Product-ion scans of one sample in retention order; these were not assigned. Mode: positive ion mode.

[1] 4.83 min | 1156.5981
Mass;Abund
183.1498;372
198.1226;275
211.1429;521
226.1174;1000
233.1264;304
244.1649;315
245.1294;351
340.1644;303
410.2365;474
473.2411;445

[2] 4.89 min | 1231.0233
Mass;Abund
211.1431;82
226.1169;142
323.1717;84
339.2010;66
341.1794;91
437.2573;82
438.2351;1000
439.2408;220
551.3181;75
624.3786;81

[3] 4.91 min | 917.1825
Mass;Abund
183.1473;696
211.1442;555
212.1465;281
226.1232;358
242.1467;184
341.1441;291
360.1938;1000
361.1960;184
452.2823;242
454.2298;159

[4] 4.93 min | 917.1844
Mass;Abund
129.1016;234
136.0731;244
183.1490;744
198.1221;245
204.0854;234
211.1444;591
226.1176;1000
323.1766;275
341.1439;447
360.1923;792

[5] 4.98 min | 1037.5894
Mass;Abund
115.0857;196
183.1479;438
198.1231;177
204.0870;230
211.1427;359
217.1321;195
226.1176;1000
323.1703;242
327.1675;184
436.2538;238

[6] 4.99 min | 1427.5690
Mass;Abund
183.1482;257
211.1435;255
226.1179;1000
323.1727;241
327.1666;255
436.2543;839
511.2867;219
598.3057;210
624.3703;385
1190.1716;220

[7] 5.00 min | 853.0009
Mass;Abund
183.1486;568
198.1238;274
211.1448;298
226.1172;1000
226.1544;238
245.1280;168
323.1707;272
327.1650;159
354.1754;246
624.3660;164

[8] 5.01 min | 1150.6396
Mass;Abund
183.1500;230
198.1221;173
211.1437;357
226.1172;1000
323.1721;251
327.1672;144
341.1809;401
436.2541;215
511.2913;151
946.5377;157

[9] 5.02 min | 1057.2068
Mass;Abund
183.1482;517
198.1249;205
211.1433;342
226.1177;1000
323.1728;341
327.1641;179
436.2539;347
470.2392;213
511.2860;222
598.3015;183

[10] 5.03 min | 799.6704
Mass;Abund
110.0701;292
129.1014;351
183.1484;600
211.1418;974
226.1186;1000
252.1069;295
323.1693;698
436.2603;345
511.2908;311
640.8809;346

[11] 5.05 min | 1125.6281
Mass;Abund
183.1493;216
211.1429;227
226.1189;1000
227.1197;229
323.1700;236
341.1801;704
436.2558;204
511.2831;187
598.2985;185
624.3737;268

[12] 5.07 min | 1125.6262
Mass;Abund
183.1470;274
198.1244;184
211.1446;276
226.1189;1000
323.1748;247
341.1816;502
436.2552;202
511.2895;155
905.4777;172
1059.6239;223

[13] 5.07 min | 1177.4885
Mass;Abund
211.1439;256
226.1180;1000
323.1696;236
341.1813;737
342.1849;156
436.2542;256
511.2891;227
624.3691;203
905.4889;154
1059.6226;187

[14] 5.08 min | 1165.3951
Mass;Abund
183.1488;404
211.1440;382
226.1179;1000
323.1707;360
345.1766;317
436.2541;418
511.2852;292
598.3027;265
640.3773;344
1143.6494;214

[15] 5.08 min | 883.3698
Mass;Abund
115.0861;135
183.1479;330
198.1221;205
211.1438;382
226.1175;1000
323.1707;297
327.1661;137
341.1830;254
436.2544;247
640.3774;149

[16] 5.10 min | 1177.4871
Mass;Abund
183.1477;251
198.1236;179
211.1435;198
226.1183;1000
323.1695;205
341.1804;699
436.2539;291
511.2843;164
1059.6252;127
1060.6123;127

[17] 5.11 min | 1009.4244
Mass;Abund
183.1492;431
211.1431;295
226.1184;1000
309.1536;153
323.1701;181
341.1821;172
354.1772;152
436.2535;198
453.2453;150
507.2226;154

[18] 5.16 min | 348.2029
Mass;Abund
100.9939;92
113.0585;1000
114.0635;107
164.9857;76
175.0757;87
177.1616;78
191.0497;107
256.1147;70
269.9700;75
293.9677;70

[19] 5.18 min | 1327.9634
Mass;Abund
183.1477;475
211.1417;290
226.1175;1000
268.1266;430
286.1378;492
381.2094;487
399.2247;521
436.2522;427
511.2879;308
598.3022;286

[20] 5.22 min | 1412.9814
Mass;Abund
198.1195;121
226.1207;618
341.1822;1000
342.1857;126
436.2505;179
533.3052;137
905.4867;118
1245.6805;137
1408.0785;138
1408.4999;126

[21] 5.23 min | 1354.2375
Mass;Abund
169.0969;606
183.1492;781
211.1424;531
226.1181;1000
268.1635;784
367.2318;773
410.2383;813
473.2445;579
566.3267;750
578.2972;938

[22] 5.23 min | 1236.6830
Mass;Abund
226.1175;1000
268.1269;249
341.1812;883
342.1850;162
381.2146;221
399.2263;188
436.2539;283
440.2507;159
511.2822;163
905.4731;188

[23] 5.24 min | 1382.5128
Mass;Abund
183.1498;351
226.1158;692
244.1651;400
245.1296;396
367.2351;492
410.2389;467
473.2383;391
578.2948;462
1363.7266;1000
1364.7307;645

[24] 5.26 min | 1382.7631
Mass;Abund
226.1173;542
268.1641;620
340.1793;450
410.2421;395
566.3224;447
578.3003;491
712.3978;374
1167.6025;405
1363.7267;1000
1364.7278;698

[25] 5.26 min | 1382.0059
Mass;Abund
226.1154;418
244.1649;431
268.1689;353
367.2375;464
566.3296;341
584.3097;348
736.3770;322
1284.6951;332
1363.7216;1000
1364.7283;705

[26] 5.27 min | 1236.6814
Mass;Abund
226.1178;1000
227.1217;231
268.1246;224
286.1373;201
323.1702;236
341.1803;544
399.2225;264
436.2507;377
511.2906;288
905.4908;217

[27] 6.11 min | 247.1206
Mass;Abund
106.0846;52
118.0736;69
125.1298;57
162.1017;64
165.0091;59
179.0280;51
211.0645;88
211.1030;266
229.1124;216
247.1197;1000

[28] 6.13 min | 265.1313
Mass;Abund
164.0798;28
165.0063;41
186.9923;29
195.0143;28
211.1014;246
229.1136;162
230.1132;51
247.1212;659
248.1287;50
265.1318;1000

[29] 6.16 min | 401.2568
Mass;Abund
151.9903;58
211.0977;81
229.1128;137
247.1192;305
248.1270;67
249.1578;83
265.1308;1000
266.1345;107
283.1428;84
362.2469;57

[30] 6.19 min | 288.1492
Mass;Abund
146.0992;104
172.1082;82
204.1019;88
211.1020;130
229.1114;183
247.1213;396
248.1267;80
265.1313;1000
266.1388;139
283.1386;160

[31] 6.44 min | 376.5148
Mass;Abund
131.0055;59
149.0100;115
156.9944;58
206.0644;58
239.1374;102
253.1036;68
257.1399;236
275.1528;1000
276.1567;97
293.1649;154

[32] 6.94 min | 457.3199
Mass;Abund
239.1310;100
257.1424;233
275.1527;1000
276.1559;104
277.1853;55
293.1637;533
294.1653;50
311.1734;70

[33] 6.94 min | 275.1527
Mass;Abund
146.9946;12
165.0067;19
165.0418;16
233.1063;13
239.1304;178
240.1376;12
257.1412;276
258.1485;53
259.1485;14
275.1524;1000

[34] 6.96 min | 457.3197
Mass;Abund
239.1311;117
257.1417;225
258.1449;26
275.1527;1000
276.1561;162
277.1877;51
293.1628;484
294.1660;60
311.1728;58

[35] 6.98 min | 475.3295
Mass;Abund
239.1323;127
257.1422;179
258.1443;28
275.1521;1000
276.1558;123
293.1643;530
294.1622;68
311.1755;80
312.1767;26
457.3121;33

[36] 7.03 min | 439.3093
Mass;Abund
210.0129;27
239.1308;54
241.1375;32
257.1424;209
275.1522;1000
276.1528;59
293.1631;488
294.1635;87
311.1830;59
321.2221;29

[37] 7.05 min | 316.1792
Mass;Abund
105.0341;67
149.0588;118
178.9745;40
239.1308;174
257.1423;203
275.1526;1000
276.1573;82
293.1633;323
294.1715;91
311.1793;44

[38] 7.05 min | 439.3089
Mass;Abund
117.0685;36
119.0539;36
239.1322;149
240.1334;48
257.1412;370
258.1427;45
275.1525;1000
276.1561;165
293.1623;467
311.1731;42

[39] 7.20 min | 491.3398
Mass;Abund
100.9889;67
243.1398;91
265.1470;328
283.1553;417
289.1470;67
301.1686;1000
302.1789;127
307.1557;74
328.1819;66
335.1956;59

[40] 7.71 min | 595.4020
Mass;Abund
301.2018;48
317.1791;922
318.1822;117
335.1888;1000
336.1964;140
337.1901;43
353.2018;47
592.5079;22

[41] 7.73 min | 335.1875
Mass;Abund
149.0072;136
149.0561;130
153.0238;120
165.0053;133
184.9915;145
185.0056;149
204.9868;122
317.1790;671
318.1836;236
335.1891;1000

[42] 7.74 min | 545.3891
Mass;Abund
195.0684;56
301.2114;43
317.1768;667
318.1786;107
319.1815;41
335.1885;1000
336.1895;202
353.1974;80
375.1243;50
377.1428;58

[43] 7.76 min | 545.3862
Mass;Abund
184.0704;60
317.1787;698
318.1815;118
335.1892;1000
336.1913;207
337.2042;105
358.2060;63
362.0591;69
397.1615;53
528.4719;73

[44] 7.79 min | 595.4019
Mass;Abund
115.9682;55
315.1027;53
317.1773;1000
318.1834;91
319.1777;54
335.1909;711
336.1852;102
353.1988;82
417.0418;51
499.4013;52

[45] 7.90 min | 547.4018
Mass;Abund
293.1769;304
294.1800;51
311.1881;987
312.1920;121
313.2025;46
329.1978;1000
330.2030;134
331.2017;57
352.2166;21

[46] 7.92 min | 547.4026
Mass;Abund
184.0733;45
293.1782;135
294.1763;44
311.1877;1000
312.1933;219
313.2125;40
329.1999;887
330.2036;115
331.2050;47
528.4781;52

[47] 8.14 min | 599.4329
Mass;Abund
319.1947;268
320.1920;48
337.2044;1000
338.2071;222
339.2173;35
355.2148;287

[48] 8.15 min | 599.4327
Mass;Abund
319.1951;195
320.1942;53
337.2043;1000
338.2078;202
339.2035;21
339.2399;44
355.2184;146
356.2191;65

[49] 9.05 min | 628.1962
Mass;Abund
223.0617;523
225.0420;343
281.0482;175
285.0081;499
299.0618;583
300.0592;172
355.0693;1000
356.0719;274
359.0278;266
373.0807;156

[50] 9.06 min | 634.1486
Mass;Abund
223.0644;227
264.2659;154
302.0735;122
331.8101;134
356.0656;219
357.0687;150
358.0628;125
359.0675;143
373.0952;120
634.1492;1000

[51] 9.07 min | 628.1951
Mass;Abund
223.0631;300
225.0415;254
285.0099;526
299.0610;472
300.0632;210
301.0570;206
355.0714;1000
356.0709;293
357.0710;201
371.0962;234

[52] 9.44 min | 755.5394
Mass;Abund
115.0737;140
175.1327;120
184.0730;1000
363.2812;97
367.3236;97
389.2570;97
447.2939;194
448.2965;92
621.4156;99
622.4472;94

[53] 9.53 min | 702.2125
Mass;Abund
184.0727;421
223.0620;421
225.0432;297
285.0095;321
299.0617;783
355.0711;1000
356.0683;339
359.0279;531
371.0981;189
429.0868;336

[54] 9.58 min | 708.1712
Mass;Abund
184.0726;656
223.0669;244
287.0040;154
299.0584;193
355.0630;173
356.0709;225
357.0723;412
360.0273;163
361.0214;263
708.1745;1000

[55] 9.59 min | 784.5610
Mass;Abund
124.9977;45
137.1073;22
175.1351;45
184.0727;1000
233.1694;29
389.2482;49
505.3414;35
563.3733;36
603.5316;57
737.5100;27

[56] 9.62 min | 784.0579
Mass;Abund
99.0813;43
175.1376;59
184.0724;1000
233.1701;50
389.2514;99
447.2919;50
563.3785;73
679.4514;91
737.5048;75
738.5159;43

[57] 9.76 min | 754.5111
Mass;Abund
87.0440;858
115.9655;640
157.1250;901
359.2053;1000
417.2445;980
475.2855;830
476.2933;660
533.3264;613
534.3274;767
591.3801;870

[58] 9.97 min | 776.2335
Mass;Abund
223.0624;301
285.0083;224
299.0615;557
355.0687;1000
356.0709;302
357.0687;210
359.0282;392
371.1010;259
373.0846;192
429.0932;175

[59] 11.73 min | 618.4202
Mass;Abund
165.0863;265
250.9157;245
291.2320;388
351.9618;257
372.0437;329
416.9829;254
447.2567;353
475.9952;388
540.0034;1000
558.0275;621

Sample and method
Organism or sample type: Homo sapiens
MS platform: maXis
Clinical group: healthy
Method: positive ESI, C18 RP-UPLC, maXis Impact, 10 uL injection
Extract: methanol-water (4:1)
Material: breast milk
